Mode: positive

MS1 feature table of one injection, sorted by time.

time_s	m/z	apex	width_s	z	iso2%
419	279.092	1.1e4	4	-	-
419	217.104	5.7e3	8	-	-
420	508.340	2.3e4	3	1	-
420	367.321	1.2e4	3	1	-
420	628.381	6.9e3	3	1	-
420	285.245	5.1e3	3	-	-
420	448.291	1.0e4	2	-	-
420	441.188	8.5e3	2	-	-
420	828.549	8.5e3	2	1	28
421	338.340	8.0e3	2	-	-
421	151.035	7.0e3	16	-	-
421	725.554	5.7e4	2	1	14
421	572.368	3.7e4	2	1	-
421	780.547	3.1e4	2	1	-
421	808.580	2.9e4	2	1	-
421	566.276	2.9e4	2	1	-
421	806.564	2.1e4	3	1	-
421	804.549	1.9e4	2	1	-
421	867.541	9.3e3	2	1	-
421	302.615	7.4e3	3	-	-
421	588.255	7.4e3	2	-	-
421	480.402	6.7e3	3	1	-
421	754.537	5.2e3	2	-	-
421	550.386	6.1e4	2	1	-
421	538.244	3.5e4	3	1	37
421	269.643	3.4e4	3	2	-
421	518.255	2.1e4	3	-	-
421	520.773	1.3e4	2	-	-
421	760.928	1.2e4	2	2	-
421	512.281	9.6e3	2	2	-
421	529.253	8.8e3	2	2	-
421	271.984	7.2e3	3	-	-
421	788.613	6.2e3	14	-	-
421	279.612	6.0e3	3	-	-
421	367.180	5.7e3	3	2	-
422	963.637	6.7e4	3	1	11
422	461.264	5.3e4	3	1	6
422	310.311	5.2e4	3	1	-
422	493.312	4.2e4	3	2	-
422	504.533	3.5e4	3	-	-
422	464.535	3.0e4	3	-	-
422	985.611	2.0e4	3	1	26
422	421.271	1.9e4	5	1	-
422	261.650	1.5e4	3	-	-
422	500.245	1.4e4	4	-	-
422	940.531	8.4e3	3	1	-
422	252.649	8.0e3	3	2	-
422	958.537	7.2e3	2	1	-
422	459.218	6.3e3	4	-	-
422	502.797	5.8e3	2	-	-
422	290.140	1.1e4	5	-	-
422	781.948	1.1e4	3	2	-
423	514.333	4.2e4	3	2	-
423	531.307	2.2e4	3	2	-
423	541.294	1.2e4	3	2	-
423	500.799	1.0e4	3	-	-
423	491.794	9.1e3	3	2	-
423	533.309	9.0e3	2	2	-
423	522.556	7.6e3	2	-	-
423	525.019	6.2e4	3	-	-
423	184.074	3.0e4	4	-	-
423	528.910	2.3e4	3	-	-
423	273.674	1.7e4	3	2	-
423	311.163	1.5e4	4	2	-
423	794.988	1.2e4	3	2	-
423	533.303	9.1e3	2	1	-
423	530.374	2.1e4	3	-	-
423	303.192	1.3e4	4	2	-
423	272.659	7.2e3	4	-	-
423	177.958	7.1e3	6	-	-
424	282.673	4.5e4	4	2	-
424	552.332	4.2e4	3	2	-
424	535.858	4.1e4	3	1	-
424	535.357	3.7e4	3	1	-
424	294.189	2.5e4	4	2	-
424	797.037	1.6e4	3	2	-
424	291.650	1.1e4	3	-	-
424	283.661	1.1e4	3	-	-
424	814.007	9.1e3	3	2	-
424	814.508	7.7e3	2	2	-
424	295.186	6.0e3	4	-	-
424	314.031	5.1e3	4	-	-
424	290.664	5.3e4	3	2	-
424	554.333	2.5e4	3	2	-
424	592.346	1.4e4	5	1	-
424	806.546	1.4e4	2	-	-
424	375.216	1.3e4	3	3	-
424	839.520	9.4e3	3	2	-
424	312.160	6.7e3	4	2	-
424	289.651	6.6e3	4	-	-
424	388.206	6.2e3	4	2	-
424	295.190	5.9e3	3	-	-
424	847.511	5.9e3	3	2	-
424	808.028	2.1e4	3	2	-
424	600.402	9.0e3	3	1	-
424	571.304	6.8e3	3	2	-
424	370.365	6.6e3	5	1	-
424	585.829	6.4e3	3	2	-
424	831.026	5.3e3	3	2	-
424	593.815	5.2e3	3	-	-
